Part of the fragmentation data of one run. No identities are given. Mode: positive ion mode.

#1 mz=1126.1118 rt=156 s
119.0654 13, 157.1482 12, 159.0879 10, 188.0703 59, 189.0759 27, 205.0960 100, 206.1061 28, 207.8373 11, 227.0827 15, 228.0753 10, 237.1428 11, 243.0535 12, 245.0472 11, 249.0621 9, 265.0238 12, 273.0640 14, 567.0200 16, 686.7808 13, 726.0638 10, 755.9150 10, 858.9814 12, 868.4572 10, 890.4390 12, 899.0428 16, 922.0089 16, 943.9890 12, 948.0916 15, 991.3579 13.

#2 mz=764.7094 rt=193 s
127.0846 25, 155.0822 46, 171.0743 19, 186.0932 19, 254.1485 22, 286.1368 64, 287.1423 26, 311.1727 51, 354.2361 17, 383.1888 45, 440.2146 59, 459.2180 17, 474.2698 21, 495.2589 21, 532.7576 18, 534.1028 18, 551.2823 33, 599.0742 18, 612.2974 19, 636.9877 20, 637.3189 18, 669.3363 36, 673.3279 33, 679.9850 20, 716.2938 17, 736.3437 18, 736.8848 22, 764.7049 100.

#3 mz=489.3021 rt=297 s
111.0409 34, 127.0536 26, 129.1346 35, 135.0007 26, 135.0816 37, 156.0238 26, 158.0765 25, 196.1172 34, 198.0315 36, 229.0760 29, 241.1574 34, 244.9755 51, 245.0564 32, 246.1779 28, 271.9548 44, 274.7780 31, 279.1281 26, 305.1229 38, 317.8574 36, 342.1007 31, 372.0734 30, 413.2668 45, 413.9810 27, 431.2825 33, 442.2455 28, 470.2906 73, 471.2942 48, 489.2997 100.

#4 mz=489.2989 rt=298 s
129.0735 29, 142.0777 22, 142.9463 34, 178.1239 35, 197.1260 20, 214.1545 28, 214.9115 25, 224.9367 22, 234.1095 24, 239.1825 23, 249.1496 21, 251.1617 25, 252.1393 28, 287.2024 23, 325.1996 34, 353.1968 21, 360.8325 23, 369.2524 25, 371.1724 24, 379.1461 28, 388.8334 23, 400.9283 23, 410.4250 21, 413.2763 45, 461.1113 25, 471.2970 25, 487.0956 31, 489.2977 100.

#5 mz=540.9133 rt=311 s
121.0318 7, 152.9769 7, 152.9989 27, 164.1109 8, 175.1015 7, 200.9523 16, 202.9491 17, 210.0657 28, 249.1148 7, 274.0297 13, 275.0411 7, 299.1046 17, 352.9447 89, 353.9542 13, 354.9435 69, 354.9963 8, 355.9458 11, 356.9434 12, 379.0317 100, 380.0385 23, 381.0290 87, 382.0309 40, 442.9236 12, 443.9252 9, 444.9221 8, 459.9429 16, 538.9114 11, 540.9128 51.

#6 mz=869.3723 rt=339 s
135.0769 11, 157.0957 9, 218.9961 10, 234.1187 9, 331.1523 9, 335.1542 8, 346.0015 9, 346.1975 12, 352.8161 10, 366.1385 8, 371.0578 8, 376.1988 9, 397.0730 10, 416.2407 10, 437.1945 100, 437.2447 15, 437.9251 9, 438.1955 54, 439.2115 11, 453.1657 79, 454.1693 19, 455.0150 9, 455.1682 18, 456.9974 8, 539.9765 10, 546.0214 8, 749.1581 9, 808.5960 9.

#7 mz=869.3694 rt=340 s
120.0847 14, 152.2012 11, 189.0525 13, 199.0621 12, 208.7838 11, 216.0583 11, 335.1759 13, 367.2498 17, 368.1113 13, 417.9415 11, 437.1945 67, 438.1951 28, 452.8422 13, 453.1676 100, 454.1759 12, 472.7776 12, 492.8466 13, 497.9922 17, 498.6756 13, 514.2790 13, 577.9631 13, 603.3733 13, 606.5953 12, 609.9634 13, 628.7268 12, 644.8990 13, 746.9178 14, 826.4476 14.

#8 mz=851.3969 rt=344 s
119.0857 10, 120.0858 7, 129.0668 8, 135.0815 8, 172.1342 7, 187.0598 7, 247.0893 7, 263.2369 7, 352.8794 7, 353.1857 9, 408.9846 9, 415.0895 9, 416.2296 13, 417.2103 7, 421.3621 7, 433.2783 7, 436.2667 9, 437.1943 100, 438.1938 46, 442.1949 9, 453.1637 10, 501.1423 9, 598.4906 7, 626.0580 8, 738.2346 7, 772.9623 7, 803.0206 7, 831.3579 13.

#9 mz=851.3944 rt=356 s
104.1078 5, 119.0854 10, 120.0859 4, 135.0831 4, 184.0767 5, 297.1058 5, 299.1102 4, 303.2375 4, 373.1467 4, 415.2125 5, 416.2095 8, 417.2258 4, 420.7780 4, 437.1917 100, 437.2796 4, 438.1975 26, 438.2376 4, 439.1973 13, 440.1983 4, 440.4668 4, 448.9622 4, 499.4474 4, 577.5415 4, 591.5169 4, 603.2989 4, 643.7725 4, 739.2436 4, 848.3734 4.

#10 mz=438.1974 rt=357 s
93.0670 34, 133.1155 17, 166.0341 23, 173.1344 19, 184.0702 43, 189.1262 18, 208.0920 25, 209.1198 19, 211.0878 27, 217.0469 22, 221.1131 24, 223.1603 18, 229.0546 29, 237.1546 21, 249.1400 20, 260.1368 20, 296.8732 20, 301.1768 19, 303.1174 34, 305.1224 21, 320.8657 27, 338.2104 25, 355.1831 19, 363.1204 20, 373.2892 20, 380.9284 31, 434.3752 27, 438.1910 100.

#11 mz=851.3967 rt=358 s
119.0860 11, 120.0872 5, 135.0792 4, 147.0683 4, 184.0759 4, 198.2217 4, 267.2157 4, 272.2924 4, 324.3508 4, 340.2941 4, 364.8502 5, 374.8352 5, 402.1235 4, 415.2108 6, 416.2083 7, 423.1964 4, 437.1930 100, 438.1980 34, 439.2090 4, 453.1776 5, 521.1526 3, 544.0027 4, 551.1520 5, 574.0847 4, 618.1454 4, 618.2097 4, 641.8387 3, 673.9424 4.

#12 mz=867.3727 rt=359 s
86.0939 19, 184.0813 11, 302.0023 11, 303.1502 13, 329.2018 11, 339.2974 15, 353.2157 10, 415.9853 16, 418.8769 11, 437.1928 36, 438.2057 16, 438.8658 12, 453.1669 100, 454.1683 59, 454.3072 11, 455.1654 16, 456.1564 12, 487.0916 11, 521.0770 13, 533.0150 11, 605.5595 13, 687.0406 12, 698.1310 11, 727.6495 13, 736.9340 12, 753.1461 11, 790.6315 11, 849.1747 12.

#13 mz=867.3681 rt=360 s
182.0828 16, 232.9613 12, 235.0991 11, 249.1089 12, 265.1854 14, 283.2814 12, 313.1331 14, 335.2197 12, 341.3399 19, 349.1999 11, 366.1347 12, 370.8472 12, 415.2112 10, 423.1922 10, 437.1922 13, 438.2008 14, 451.2702 10, 453.1691 100, 453.2600 11, 454.1685 24, 454.2140 10, 455.1700 13, 456.1708 10, 538.4255 12, 582.8672 10, 668.1082 13, 715.2731 11, 743.0172 12.

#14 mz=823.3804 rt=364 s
120.0805 6, 152.9871 8, 184.0733 5, 263.2275 6, 292.8086 6, 322.2030 6, 359.1283 6, 388.1992 6, 400.1848 5, 409.1747 11, 411.1910 7, 415.2050 6, 419.1050 7, 429.1963 8, 435.0640 6, 435.3501 5, 436.1427 6, 437.1927 100, 438.1955 13, 439.2009 8, 477.1709 6, 493.8715 5, 522.9439 6, 587.2286 5, 609.4094 6, 609.9248 6, 635.0735 6, 677.0426 6.

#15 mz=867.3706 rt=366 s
155.0098 5, 155.1039 5, 164.9271 4, 175.0361 4, 204.0829 5, 222.0988 6, 322.2635 4, 336.2251 4, 338.2364 5, 403.2524 5, 437.1311 5, 437.1895 22, 438.1891 8, 452.2505 5, 453.1678 100, 453.2571 7, 454.1712 17, 455.1660 17, 456.1718 7, 473.1194 6, 581.0835 5, 622.7305 4, 653.3165 5, 668.7765 5, 670.6901 4, 695.0567 5, 730.1022 5, 755.1113 5.

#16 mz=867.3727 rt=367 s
276.2789 5, 293.1722 5, 303.2261 3, 311.2502 3, 313.2665 3, 365.1841 4, 376.0597 3, 393.3107 3, 397.2074 3, 413.0952 3, 437.1907 9, 438.1982 7, 453.1678 100, 454.1700 22, 454.2390 4, 454.3534 3, 454.7036 3, 455.1675 14, 455.2058 6, 476.1503 3, 495.3208 3, 544.0346 3, 551.9545 3, 552.1787 4, 603.5243 3, 605.5312 3, 696.1149 3, 700.2592 3.

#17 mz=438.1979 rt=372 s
105.8638 12, 108.0430 16, 108.0843 13, 109.0910 13, 119.0876 11, 132.0104 10, 147.1190 10, 168.0436 14, 190.1586 10, 210.1276 12, 214.1782 10, 217.0767 11, 237.0021 10, 239.0692 12, 260.7534 11, 272.2599 15, 298.9668 12, 303.1574 13, 307.8863 10, 339.2428 13, 343.1974 10, 369.1919 10, 383.2879 9, 396.3172 11, 400.2844 10, 407.1782 12, 430.3256 12, 438.1984 100.

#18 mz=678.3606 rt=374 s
66.9624 12, 119.0805 13, 135.0792 29, 158.0714 13, 206.0184 16, 209.1172 12, 237.1059 12, 319.1841 12, 325.1805 15, 329.2775 11, 331.0075 11, 336.2432 12, 339.3047 11, 341.2958 16, 373.9543 11, 383.1785 13, 384.0545 11, 402.0397 13, 414.0778 11, 421.2276 11, 437.1918 100, 438.1978 19, 439.2864 11, 445.2938 13, 452.1912 14, 493.2628 18, 579.1730 12, 676.2940 14.

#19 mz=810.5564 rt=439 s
131.0685 20, 133.0901 12, 149.0976 10, 165.0954 10, 176.7865 10, 177.1082 34, 184.0722 100, 185.0729 11, 191.1078 18, 247.1992 10, 253.1438 13, 267.1828 11, 291.2359 20, 317.2452 12, 335.2521 10, 336.2610 11, 341.3026 21, 367.1772 11, 526.2939 13, 542.7833 11, 546.3644 11, 551.5107 14, 560.2043 11, 579.8806 10, 625.5205 15, 794.5371 13, 808.5704 17, 810.5541 25.

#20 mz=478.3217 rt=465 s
113.0924 14, 118.0629 14, 119.0846 16, 133.0879 14, 155.0070 18, 164.9293 14, 184.0701 12, 210.0089 12, 231.1048 17, 237.1452 14, 242.2076 18, 247.2171 16, 299.1928 12, 324.1891 14, 334.2990 12, 337.1764 17, 338.1772 16, 344.3095 12, 355.2016 19, 356.0713 12, 356.3039 15, 371.2831 13, 413.3453 14, 423.3038 12, 448.1572 14, 449.2818 15, 471.0151 12, 478.3177 100.

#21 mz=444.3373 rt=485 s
86.0939 19, 93.0671 24, 97.0634 22, 104.0674 20, 109.0992 16, 121.1042 18, 131.0868 15, 133.0629 20, 135.1155 18, 152.0419 18, 158.9699 18, 161.1326 20, 167.0296 18, 195.1217 21, 217.1907 17, 261.1416 18, 262.1255 21, 265.0850 16, 297.0757 16, 304.3073 15, 322.3134 16, 349.1553 16, 383.1085 15, 383.3225 21, 387.1656 17, 401.3465 16, 442.2954 17, 444.3394 100.

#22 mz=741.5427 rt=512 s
93.0726 13, 118.0844 15, 164.0045 26, 184.0726 28, 186.0777 14, 204.0880 14, 239.2378 20, 264.2669 17, 271.2397 20, 313.2726 28, 330.2786 19, 363.2600 14, 387.2780 16, 391.2784 13, 459.3223 18, 558.4854 42, 559.4907 14, 575.5032 15, 599.5037 60, 600.5134 23, 601.5046 17, 603.5369 100, 604.0361 13, 604.5366 42, 637.8998 14, 682.4733 39, 683.4792 20, 741.5463 33.

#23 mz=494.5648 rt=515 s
97.0985 5, 111.0757 5, 121.0624 5, 121.0996 5, 125.0803 6, 140.0656 7, 140.1036 5, 142.0728 7, 174.0903 4, 177.1249 5, 195.1325 6, 225.1840 5, 226.1455 5, 229.1195 6, 242.1179 6, 243.1428 5, 243.2947 5, 249.1148 6, 277.2245 5, 305.2021 5, 315.1866 5, 327.2205 6, 353.3010 5, 480.3667 5, 492.2504 5, 492.4048 6, 492.5459 6, 494.5640 100.

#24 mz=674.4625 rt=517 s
138.0597 9, 184.0709 34, 204.0825 9, 211.9405 11, 219.1766 9, 267.1230 43, 286.1688 11, 301.1973 11, 313.2767 14, 323.1856 100, 324.1898 14, 363.2869 18, 379.2463 14, 393.0736 18, 393.2968 9, 415.1762 31, 433.1861 53, 434.1840 12, 471.2370 36, 489.2466 31, 490.2485 23, 507.2879 12, 525.1764 10, 527.2993 27, 528.3037 21, 545.3143 20, 581.2391 35, 637.3037 33.

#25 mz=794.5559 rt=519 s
104.1060 13, 155.0791 15, 155.1558 14, 156.0386 18, 157.8190 12, 164.0068 12, 173.0221 14, 184.0723 100, 204.0828 12, 205.1178 11, 217.1994 11, 247.2487 12, 265.2695 13, 279.2309 15, 292.0877 16, 377.3717 13, 390.3009 13, 410.2882 14, 477.8047 12, 495.4008 26, 496.4053 13, 505.2492 12, 537.3421 18, 605.5461 14, 617.5149 18, 636.5406 12, 652.5377 13, 653.5568 27.

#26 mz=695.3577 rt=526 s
181.1425 9, 184.0735 7, 189.1646 6, 223.1842 7, 243.1214 6, 262.1866 9, 295.2591 6, 321.3433 6, 337.0222 10, 359.3163 6, 372.3032 7, 393.0827 12, 394.0941 7, 403.3520 6, 424.3829 6, 471.1841 6, 525.1772 25, 551.4896 9, 581.2433 92, 582.2489 25, 637.2405 8, 637.3049 100, 638.3062 25, 639.3107 9, 641.6975 6, 659.2856 37, 659.3967 7, 692.3757 8.

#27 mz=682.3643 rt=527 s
98.0687 11, 184.0669 11, 190.1803 11, 242.0193 14, 247.1737 12, 250.1798 17, 252.2706 10, 303.0947 12, 303.1342 15, 337.0227 24, 359.2711 10, 393.0833 23, 396.0832 11, 427.2666 10, 525.1810 25, 526.1808 40, 527.1899 16, 577.1606 11, 580.7191 11, 581.2415 47, 582.2464 100, 583.2454 67, 584.2581 20, 637.3024 41, 638.3051 60, 639.3094 30, 639.4587 14, 641.3250 11.

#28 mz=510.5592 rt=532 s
81.0657 8, 91.0756 9, 98.9801 10, 99.0791 9, 157.1402 9, 161.1348 8, 165.1234 8, 184.0773 10, 185.0801 9, 189.1123 9, 194.0178 8, 200.0924 8, 216.1398 8, 230.1357 10, 239.0899 8, 254.2828 12, 255.2830 10, 283.3310 9, 313.2450 9, 360.3413 9, 369.3894 8, 397.3614 8, 458.2168 8, 465.2990 8, 465.3761 8, 472.1805 8, 508.5805 21, 510.5619 100.

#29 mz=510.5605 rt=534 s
95.0624 13, 95.0856 13, 105.0348 14, 109.1000 16, 115.0712 15, 121.0843 15, 123.1121 14, 125.0692 15, 151.0310 14, 155.0066 14, 165.0877 19, 184.0742 20, 205.0634 13, 207.1468 13, 222.8870 15, 237.1544 13, 254.2796 19, 258.2792 20, 272.2965 14, 284.2936 13, 286.3044 17, 307.2683 14, 362.3101 13, 442.2446 14, 492.5478 17, 492.6518 23, 508.5797 33, 510.5579 100.

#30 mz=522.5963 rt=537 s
106.0663 8, 133.0996 7, 134.0692 6, 135.9794 9, 140.0697 13, 151.0948 6, 155.0098 10, 181.0890 7, 184.0698 11, 203.1298 9, 239.1242 7, 252.2404 6, 264.2745 6, 265.0721 7, 269.3091 12, 272.2924 7, 286.3173 6, 289.2139 6, 293.1724 7, 321.2507 6, 385.1968 6, 391.3227 6, 401.2191 7, 422.2359 6, 483.5356 6, 506.5625 6, 521.0587 7, 522.5969 100.

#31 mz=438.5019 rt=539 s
100.0354 8, 105.0687 14, 106.0705 10, 125.0806 10, 132.0995 8, 140.0617 14, 149.1295 9, 151.1462 10, 153.0929 8, 156.1320 8, 163.0715 11, 184.0733 11, 187.1444 9, 189.0555 10, 208.1096 9, 214.2480 8, 226.0774 8, 258.3259 11, 270.3151 10, 271.2440 9, 334.1109 9, 345.2738 8, 364.3078 9, 377.3374 9, 417.4140 8, 436.3753 8, 436.9776 9, 438.5035 100.

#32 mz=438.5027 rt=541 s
79.0559 9, 95.0837 11, 110.1042 11, 111.1182 11, 134.1082 9, 153.0901 10, 155.0083 9, 168.1488 13, 184.0702 16, 185.0749 11, 213.0127 10, 264.2310 9, 277.2710 11, 284.3024 9, 320.2571 11, 325.1707 9, 325.3188 10, 336.3376 9, 347.2669 14, 358.2881 11, 377.2440 9, 377.2787 9, 377.3289 10, 390.3420 9, 403.2399 12, 406.3314 9, 436.3952 13, 438.5020 100.

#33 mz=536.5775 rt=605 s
101.0688 11, 136.0817 10, 139.0801 9, 147.1191 10, 183.1307 9, 213.1062 10, 240.2664 12, 242.2424 11, 254.2841 14, 256.2644 30, 259.2790 10, 264.2721 9, 266.2794 22, 270.2772 9, 282.2776 14, 282.3118 22, 284.2964 37, 285.2995 15, 302.3118 11, 351.2316 10, 364.3118 10, 489.1873 10, 493.4567 11, 522.5280 50, 533.4473 9, 533.5391 9, 534.5582 9, 536.5813 100.

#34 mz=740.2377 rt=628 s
119.0850 4, 164.0041 8, 184.0714 7, 197.0512 5, 241.1959 4, 243.1468 4, 265.2496 4, 286.3112 4, 295.2325 4, 306.2807 5, 313.2726 5, 337.2799 5, 341.3038 5, 416.3457 4, 449.0999 10, 451.1001 4, 601.5218 32, 601.5987 4, 602.5226 9, 603.5333 11, 699.2084 100, 700.2117 29, 701.2123 36, 702.2087 11, 702.5091 5, 717.2233 6, 738.4986 6, 738.6540 5.

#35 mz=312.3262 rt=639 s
65.9335 8, 79.0542 12, 82.0658 10, 84.0805 11, 92.0573 10, 97.1006 12, 98.0963 9, 107.0830 10, 109.0981 11, 117.0888 9, 129.0689 8, 131.0595 10, 139.1127 9, 145.0877 11, 158.1588 8, 164.0729 9, 172.0883 10, 174.0591 10, 190.1189 14, 199.1322 19, 213.1086 9, 214.0935 15, 234.1035 8, 235.0168 8, 266.2888 9, 272.1546 9, 294.3130 13, 312.3270 100.

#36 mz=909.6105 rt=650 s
124.0854 33, 125.1317 7, 189.1182 6, 219.0432 6, 242.2874 10, 243.1463 6, 244.1113 6, 245.0963 9, 245.1363 13, 245.1729 6, 246.1062 6, 246.1311 8, 247.1655 100, 248.1689 21, 249.1339 20, 249.1888 8, 251.1033 6, 284.0071 7, 291.2492 7, 306.0193 6, 405.2668 6, 558.4234 6, 591.5184 8, 604.5412 6, 685.1247 7, 685.4363 8, 739.5604 8, 780.5417 7.

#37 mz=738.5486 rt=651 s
120.9641 4, 135.0629 4, 164.0077 4, 183.9974 4, 184.0713 14, 185.0757 4, 187.1440 4, 199.1376 4, 201.1004 3, 265.2562 3, 301.1526 4, 378.3489 4, 439.2067 6, 440.1946 3, 495.2602 5, 507.4762 4, 514.2786 3, 551.3190 4, 552.3217 4, 571.5576 4, 593.5692 3, 601.5152 5, 607.3910 8, 665.4578 4, 734.7598 4, 735.4767 5, 736.5253 7, 738.5484 100.

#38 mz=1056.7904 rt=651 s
201.1174 7, 259.1663 7, 282.2615 8, 331.1337 8, 354.2957 7, 390.2062 10, 390.2730 9, 391.2432 7, 391.3340 10, 391.3791 8, 392.2945 10, 393.2607 11, 393.3908 7, 394.3468 100, 395.1375 20, 395.3508 18, 396.2134 13, 396.3083 7, 396.3509 9, 396.4427 9, 396.4767 11, 397.2852 11, 398.3239 9, 559.4376 7, 578.5792 7, 663.4513 30, 664.4562 12, 685.4311 8.

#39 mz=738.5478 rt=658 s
109.0969 10, 149.1339 8, 164.0025 10, 184.0723 25, 184.1186 11, 185.0726 14, 192.1699 9, 209.1082 8, 223.1660 8, 228.1317 8, 249.1555 11, 339.3040 8, 390.3238 8, 396.4150 8, 475.4084 9, 481.5175 9, 483.5260 8, 581.5519 11, 597.4805 21, 601.5281 18, 607.3437 9, 643.1828 8, 680.4992 11, 707.4305 9, 735.4960 9, 735.6182 12, 736.7558 11, 738.5452 100.

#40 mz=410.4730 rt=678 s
80.0596 7, 81.0713 6, 85.1008 9, 105.0697 7, 123.1186 7, 124.0858 10, 133.1010 7, 149.0178 7, 149.1288 8, 156.1430 7, 180.1461 7, 186.2209 7, 190.7978 7, 196.0894 7, 197.1403 9, 209.1145 9, 228.2315 7, 237.2132 7, 242.2827 10, 279.0984 6, 304.1723 8, 310.2171 6, 337.1006 8, 350.3468 9, 355.2850 8, 362.2649 11, 364.3305 6, 410.4729 100.

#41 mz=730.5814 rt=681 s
121.1050 11, 130.1624 12, 164.0045 11, 166.0704 11, 167.1429 10, 181.2123 12, 183.9763 10, 184.0721 100, 217.8008 12, 247.1616 10, 250.1520 12, 252.2660 15, 264.2661 48, 265.2732 28, 337.2691 35, 494.5640 12, 532.5084 27, 534.5220 13, 550.5133 36, 551.5175 11, 586.5211 11, 589.5487 22, 591.5334 23, 670.2379 13, 686.4578 11, 712.4698 12, 727.3984 13, 727.7024 11.

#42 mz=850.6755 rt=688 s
84.0788 4, 101.0679 3, 124.0865 3, 163.1145 3, 184.0726 9, 207.1299 3, 230.1332 4, 264.2682 4, 275.2757 3, 299.0766 5, 326.2654 3, 327.3362 3, 372.1001 3, 382.3542 3, 421.2318 4, 433.3945 3, 471.2879 3, 526.5547 5, 577.6242 3, 579.5081 3, 606.5516 3, 618.5361 3, 686.6240 4, 780.5515 5, 780.6053 3, 794.5959 5, 845.8242 5, 850.6750 100.

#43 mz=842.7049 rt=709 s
100.9420 9, 145.0504 14, 158.1065 9, 178.1135 9, 184.0735 100, 185.0767 14, 211.2008 13, 264.2669 26, 265.2710 11, 292.3067 10, 307.1889 8, 406.2720 8, 410.5060 8, 494.5697 16, 575.4939 12, 644.6308 15, 646.6094 13, 646.6416 20, 656.6031 11, 657.6069 10, 663.6395 15, 664.6242 24, 703.6693 8, 780.5955 10, 785.5804 9, 824.6970 11, 840.6606 22, 840.8271 14.

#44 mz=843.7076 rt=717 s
109.0802 13, 125.0001 12, 184.0710 100, 252.2652 9, 253.1371 9, 264.2663 40, 265.2639 13, 282.2849 13, 292.2967 13, 349.1989 11, 396.4182 9, 402.8083 11, 577.5891 11, 605.5417 11, 644.6340 31, 645.6374 21, 662.6488 22, 664.6304 10, 780.5731 10, 785.4341 10, 789.6011 12, 824.6996 24, 826.6984 12, 839.6622 11, 840.6443 11, 841.4882 9, 841.6479 11, 841.8230 11.

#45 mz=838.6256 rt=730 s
101.0776 12, 124.9958 11, 125.0936 11, 137.0801 12, 146.9798 18, 162.1230 11, 184.0734 100, 185.0762 24, 243.0962 12, 264.2635 18, 310.3247 10, 375.2271 15, 377.3113 11, 380.3968 11, 386.3166 12, 399.3491 12, 436.0793 12, 496.5403 11, 497.3441 11, 564.4321 11, 576.5294 12, 662.6399 13, 738.5090 10, 766.5747 11, 778.6130 15, 780.5745 14, 781.5566 11, 781.7011 15.

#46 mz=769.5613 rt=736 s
120.9743 20, 125.1277 17, 141.1605 17, 159.1209 18, 184.0749 39, 184.1008 21, 195.0021 36, 217.1622 20, 227.2152 17, 273.2258 19, 320.1733 17, 341.3069 34, 373.2834 17, 466.5316 19, 494.5431 22, 519.4014 18, 578.5200 18, 625.5314 24, 627.5378 100, 628.5346 82, 628.5818 19, 631.5627 23, 657.5784 17, 708.6035 17, 759.5231 21, 766.8156 26, 767.7033 18, 767.8259 29.

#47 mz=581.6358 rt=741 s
123.1142 9, 191.0724 10, 191.0971 9, 213.1059 11, 224.2369 10, 229.1452 9, 254.2832 33, 255.2860 11, 256.2611 11, 256.2851 10, 261.2638 9, 266.2581 9, 268.3022 9, 278.2951 9, 282.3157 28, 283.3219 9, 287.3139 9, 309.2689 11, 355.2773 10, 492.5477 38, 493.4341 9, 493.5591 13, 510.5791 9, 536.5751 100, 537.5795 78, 538.5793 21, 578.6628 9, 579.3506 19.

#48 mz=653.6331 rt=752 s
101.0731 5, 109.0994 5, 115.0868 4, 123.0926 5, 146.1279 5, 170.9193 5, 252.2703 22, 253.2719 10, 264.2699 100, 264.7368 5, 265.2724 35, 266.2755 7, 282.2776 32, 283.2826 10, 292.3065 5, 293.3066 5, 295.1615 5, 331.3636 6, 448.3001 5, 499.4446 5, 536.5812 8, 537.5800 14, 538.5782 7, 604.6056 6, 614.5873 5, 616.6082 6, 634.6014 5, 651.6070 5.

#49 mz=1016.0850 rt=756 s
141.0915 3, 175.1361 3, 277.2173 3, 287.1556 3, 403.8715 3, 461.2099 3, 464.1517 3, 475.2188 3, 477.9093 3, 480.5067 3, 482.5284 17, 484.5352 3, 494.5687 3, 508.5441 100, 508.6508 3, 509.5496 47, 510.5606 15, 511.5578 4, 536.5748 3, 626.8148 3, 658.4991 4, 781.6085 3, 879.7374 3, 881.7925 3, 882.7543 5, 883.7070 3, 998.7126 3, 1011.6953 3.

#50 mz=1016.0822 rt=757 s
95.0860 3, 130.0944 3, 132.9875 3, 170.9942 3, 283.1481 3, 367.3193 3, 467.5332 4, 478.5099 4, 480.5471 3, 481.2072 3, 482.5350 6, 483.5261 4, 483.5563 5, 487.3777 3, 507.8407 3, 508.3425 3, 508.5471 100, 509.5492 48, 509.7149 3, 510.5549 15, 517.2010 3, 526.5601 3, 780.5652 3, 782.5770 5, 877.7308 3, 881.7441 5, 883.7831 4, 1012.7199 3.

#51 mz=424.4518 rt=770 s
88.0511 3, 88.0735 4, 102.0913 8, 109.0622 4, 111.1208 3, 117.0677 3, 130.1218 4, 135.1259 3, 170.1558 4, 175.1445 4, 186.2295 3, 193.8140 3, 198.2224 9, 200.2024 14, 209.9927 3, 212.2021 4, 214.2252 3, 228.2313 10, 229.2500 3, 242.2800 3, 254.2437 4, 256.2633 9, 307.1201 3, 325.3658 3, 326.3382 4, 343.9646 3, 359.2912 3, 424.4542 100.

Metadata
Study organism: Pseudomonas aeruginosa group
Acquired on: maXis
Sample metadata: material: sputum culture in artificial CF medium; setting: pH 5.5
Dataset: WinCF pH Experiments
Repository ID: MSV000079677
